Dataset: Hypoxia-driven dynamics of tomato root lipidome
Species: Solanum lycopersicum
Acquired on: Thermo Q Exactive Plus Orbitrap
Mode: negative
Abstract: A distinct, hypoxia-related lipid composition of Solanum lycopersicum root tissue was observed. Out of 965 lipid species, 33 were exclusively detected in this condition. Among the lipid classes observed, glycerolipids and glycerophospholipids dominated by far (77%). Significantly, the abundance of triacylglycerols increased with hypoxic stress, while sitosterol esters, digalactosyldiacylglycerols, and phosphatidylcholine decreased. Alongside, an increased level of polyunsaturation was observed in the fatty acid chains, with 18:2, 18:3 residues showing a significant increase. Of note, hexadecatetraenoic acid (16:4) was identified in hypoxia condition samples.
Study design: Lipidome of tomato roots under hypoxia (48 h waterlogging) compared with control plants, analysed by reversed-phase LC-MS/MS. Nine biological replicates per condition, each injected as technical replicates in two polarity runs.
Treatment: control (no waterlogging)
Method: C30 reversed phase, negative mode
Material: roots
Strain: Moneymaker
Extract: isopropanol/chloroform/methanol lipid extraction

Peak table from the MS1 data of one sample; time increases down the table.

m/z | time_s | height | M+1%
112.9801 | 1697 | 2.2e5 | -
228.9055 | 1697 | 1.5e5 | -
598.1912 | 1697 | 9.4e4 | -
997.8071 | 1701 | 1.3e5 | 68
113.0230 | 1703 | 2.7e5 | -
248.9729 | 1708 | 6.5e4 | -
112.9457 | 1711 | 2.0e5 | -
113.0229 | 1714 | 3.0e5 | -
248.9734 | 1714 | 9.1e4 | -
196.8782 | 1714 | 8.7e4 | -
294.9503 | 1716 | 2.0e5 | -
248.9466 | 1716 | 8.1e4 | -
249.0892 | 1716 | 6.0e4 | -
248.8342 | 1718 | 6.6e4 | -
243.9529 | 1718 | 5.6e4 | -
520.9099 | 1719 | 9.1e4 | -
252.8770 | 1724 | 8.1e4 | -
285.0316 | 1726 | 6.3e4 | -
112.9976 | 1727 | 9.4e4 | -
272.0195 | 1727 | 6.7e4 | -
234.9235 | 1727 | 5.9e4 | -
286.0269 | 1731 | 7.7e4 | -
257.8763 | 1731 | 5.5e4 | -
284.8671 | 1732 | 3.3e5 | -
289.8663 | 1732 | 2.5e5 | -
112.9802 | 1732 | 2.2e5 | -
287.8661 | 1734 | 3.7e5 | -
292.8678 | 1734 | 2.4e5 | -
193.8787 | 1734 | 6.2e4 | -
384.9353 | 1737 | 5.2e5 | -
256.8749 | 1737 | 8.3e4 | -
254.8753 | 1739 | 5.8e4 | -
249.0895 | 1739 | 5.5e4 | -
248.9729 | 1742 | 8.1e4 | -
112.9457 | 1744 | 2.1e5 | -
369.2429 | 1744 | 5.4e4 | -
553.2047 | 1744 | 5.2e4 | -
164.8881 | 1745 | 6.2e4 | -
248.9497 | 1745 | 6.0e4 | -
258.8757 | 1747 | 1.3e5 | -
320.0599 | 1747 | 1.1e5 | -
314.0971 | 1747 | 1.0e5 | -
249.0861 | 1747 | 6.5e4 | -
248.8309 | 1747 | 5.7e4 | -
286.8653 | 1749 | 2.2e5 | -
170.9433 | 1749 | 1.9e5 | -
146.9648 | 1749 | 1.8e5 | -
144.0266 | 1749 | 1.6e5 | -
255.8221 | 1749 | 1.5e5 | -
257.8190 | 1749 | 1.4e5 | -
129.9745 | 1749 | 9.4e4 | -
158.8921 | 1749 | 9.0e4 | -
127.0363 | 1749 | 8.8e4 | -
519.1722 | 1749 | 7.9e4 | -
483.1956 | 1749 | 7.7e4 | -
259.8157 | 1749 | 7.0e4 | -
194.8775 | 1749 | 5.9e4 | -
103.9751 | 1749 | 5.9e4 | -
290.8657 | 1750 | 5.3e5 | -
255.8761 | 1750 | 8.4e4 | -
288.8649 | 1752 | 3.7e5 | -
368.9616 | 1752 | 7.8e4 | -
112.9804 | 1753 | 2.2e5 | -
112.9805 | 1760 | 2.3e5 | -
113.0237 | 1760 | 2.0e5 | -
145.0495 | 1761 | 4.3e5 | -
213.1127 | 1766 | 5.8e4 | -
321.8142 | 1771 | 5.3e4 | -
113.0228 | 1774 | 3.1e5 | -
179.8594 | 1774 | 9.9e4 | -
265.1480 | 1776 | 5.5e4 | -
260.8777 | 1776 | 5.2e4 | -
146.9222 | 1776 | 5.2e4 | -
112.9449 | 1779 | 2.1e5 | -
212.8452 | 1779 | 1.0e5 | -
180.8550 | 1779 | 5.8e4 | -
211.8501 | 1781 | 2.6e5 | -
112.9977 | 1781 | 1.0e5 | -
509.4937 | 1786 | 6.1e4 | -
112.9459 | 1789 | 1.9e5 | -
211.8457 | 1791 | 8.9e4 | -
339.1999 | 1791 | 5.3e4 | -
178.8581 | 1792 | 1.9e5 | -
182.8560 | 1792 | 9.0e4 | -
209.8492 | 1794 | 5.2e5 | -
180.8586 | 1794 | 2.7e5 | -
216.8480 | 1794 | 1.1e5 | -
190.8550 | 1794 | 5.6e4 | -
137.0232 | 1796 | 2.3e5 | -
313.2386 | 1796 | 2.2e5 | -
177.8591 | 1796 | 1.7e5 | -
208.8482 | 1797 | 3.7e5 | -
119.9456 | 1797 | 7.8e4 | -
359.1898 | 1799 | 3.8e5 | -
194.0815 | 1799 | 3.6e5 | -
174.8601 | 1799 | 1.7e5 | -
165.0183 | 1799 | 1.1e5 | -
213.8465 | 1800 | 1.1e5 | -
210.8483 | 1802 | 4.9e5 | -
112.9809 | 1802 | 2.1e5 | -
